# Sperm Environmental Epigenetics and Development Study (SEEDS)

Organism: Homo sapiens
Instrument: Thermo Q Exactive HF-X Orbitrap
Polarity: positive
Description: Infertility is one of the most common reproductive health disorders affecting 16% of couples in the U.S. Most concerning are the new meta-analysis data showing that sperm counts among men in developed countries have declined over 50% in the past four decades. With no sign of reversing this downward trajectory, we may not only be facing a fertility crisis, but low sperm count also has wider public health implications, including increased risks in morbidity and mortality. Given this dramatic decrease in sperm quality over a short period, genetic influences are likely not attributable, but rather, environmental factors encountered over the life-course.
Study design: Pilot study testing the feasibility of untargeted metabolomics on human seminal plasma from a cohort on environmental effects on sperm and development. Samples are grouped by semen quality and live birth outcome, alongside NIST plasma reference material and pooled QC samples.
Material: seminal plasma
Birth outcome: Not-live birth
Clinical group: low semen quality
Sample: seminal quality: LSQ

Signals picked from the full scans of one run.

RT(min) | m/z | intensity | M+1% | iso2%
1.38 | 456.1511 | 9.5e5 | - | -
1.38 | 190.0823 | 9.1e5 | - | -
1.38 | 237.0904 | 7.8e5 | - | -
1.40 | 615.2851 | 5.4e6 | 25 | -
1.40 | 203.2231 | 2.5e6 | - | -
1.40 | 99.0441 | 1.7e6 | - | -
1.40 | 140.0684 | 1.6e6 | - | -
1.40 | 299.6326 | 1.2e6 | - | -
1.40 | 291.1190 | 8.6e5 | - | -
1.40 | 195.0472 | 7.0e5 | - | -
1.42 | 259.0924 | 1.2e7 | - | -
1.42 | 102.9704 | 1.1e7 | - | -
1.42 | 229.9747 | 8.3e6 | - | -
1.42 | 232.0129 | 3.2e6 | 15 | -
1.42 | 214.0025 | 2.5e6 | - | -
1.42 | 281.0744 | 2.0e6 | - | -
1.42 | 260.9931 | 1.3e6 | - | -
1.42 | 187.0579 | 9.6e5 | - | -
1.42 | 186.0075 | 9.1e5 | - | -
1.42 | 174.0139 | 8.2e5 | - | -
1.42 | 246.9774 | 7.6e5 | - | -
1.44 | 202.1803 | 1.3e7 | - | -
1.44 | 118.1227 | 1.2e7 | - | -
1.44 | 111.0078 | 1.1e7 | - | -
1.44 | 175.0239 | 5.1e6 | - | -
1.44 | 203.0527 | 3.4e6 | - | -
1.44 | 140.0061 | 2.4e6 | - | -
1.44 | 190.1075 | 2.0e6 | - | -
1.44 | 184.0583 | 1.5e6 | - | -
1.44 | 158.0168 | 1.3e6 | - | -
1.44 | 375.1599 | 1.1e6 | - | -
1.44 | 161.0121 | 8.6e5 | - | -
1.46 | 273.1366 | 1.1e7 | - | -
1.46 | 150.9690 | 8.9e6 | - | -
1.46 | 136.9534 | 8.0e6 | - | -
1.46 | 229.1547 | 5.5e6 | - | -
1.46 | 159.0133 | 3.2e6 | - | -
1.46 | 162.0762 | 2.6e6 | - | -
1.46 | 104.9635 | 2.4e6 | - | -
1.46 | 181.9869 | 1.7e6 | - | -
